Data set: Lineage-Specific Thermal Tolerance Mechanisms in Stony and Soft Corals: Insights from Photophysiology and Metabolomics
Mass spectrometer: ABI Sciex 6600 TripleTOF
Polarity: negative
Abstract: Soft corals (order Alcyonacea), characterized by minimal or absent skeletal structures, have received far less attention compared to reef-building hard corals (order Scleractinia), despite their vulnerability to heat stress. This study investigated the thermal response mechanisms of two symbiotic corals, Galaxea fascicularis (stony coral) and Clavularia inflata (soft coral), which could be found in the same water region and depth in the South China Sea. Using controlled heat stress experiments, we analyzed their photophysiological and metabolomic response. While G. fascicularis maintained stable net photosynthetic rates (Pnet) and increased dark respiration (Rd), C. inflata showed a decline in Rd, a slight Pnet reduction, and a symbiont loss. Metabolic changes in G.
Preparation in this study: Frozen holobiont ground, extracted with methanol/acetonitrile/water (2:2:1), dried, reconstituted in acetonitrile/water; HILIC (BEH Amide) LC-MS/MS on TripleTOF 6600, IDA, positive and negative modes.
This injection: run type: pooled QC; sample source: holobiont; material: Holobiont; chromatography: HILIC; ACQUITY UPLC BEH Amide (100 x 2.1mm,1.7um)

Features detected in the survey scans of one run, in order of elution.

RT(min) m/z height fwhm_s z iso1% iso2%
0.65 793.512 7.0e6 3 - - -
0.65 578.347 6.7e6 3 - - -
0.65 171.041 6.2e6 7 - - -
0.65 338.088 6.1e6 8 - - -
0.65 337.206 6.0e6 4 - - -
0.65 245.067 5.9e6 4 - - -
0.65 292.125 5.8e6 5 - - -
0.65 111.045 5.8e6 3 - - -
0.65 487.331 5.5e6 3 - - -
0.65 282.062 5.4e6 5 - - -
0.65 195.049 5.2e6 3 - - -
0.65 231.087 5.1e6 3 - - -
0.65 413.164 5.1e6 3 - - -
0.65 841.513 4.7e6 4 - - -
0.65 188.047 4.6e6 22 - - -
0.65 530.240 4.0e6 6 - - -
0.65 264.088 4.0e6 14 - - -
0.66 335.223 1.5e7 4 1 26 -
0.66 359.296 1.3e7 6 1 27 -
0.66 464.168 1.2e7 5 - - -
0.66 125.024 1.2e7 16 - - -
0.66 510.174 1.2e7 4 - - -
0.66 791.499 1.1e7 4 1 63 -
0.66 539.290 1.1e7 3 - - -
0.66 171.012 1.1e7 6 - - -
0.66 305.240 1.0e7 7 - - -
0.66 294.133 9.2e6 2 - - -
0.66 365.270 8.8e6 3 - - -
0.66 241.217 8.5e6 2 - - -
0.66 480.381 7.8e6 3 - - -
0.66 370.114 7.7e6 5 - - -
0.66 249.186 7.6e6 3 - - -
0.66 141.019 7.1e6 16 - - -
0.66 478.331 6.8e6 3 - - -
0.66 333.207 6.7e6 5 - - -
0.66 229.196 6.2e6 4 - - -
0.66 320.231 5.3e6 3 - - -
0.66 381.094 5.1e6 7 - - -
0.66 259.243 5.0e6 5 - - -
0.66 817.512 4.8e6 4 - - -
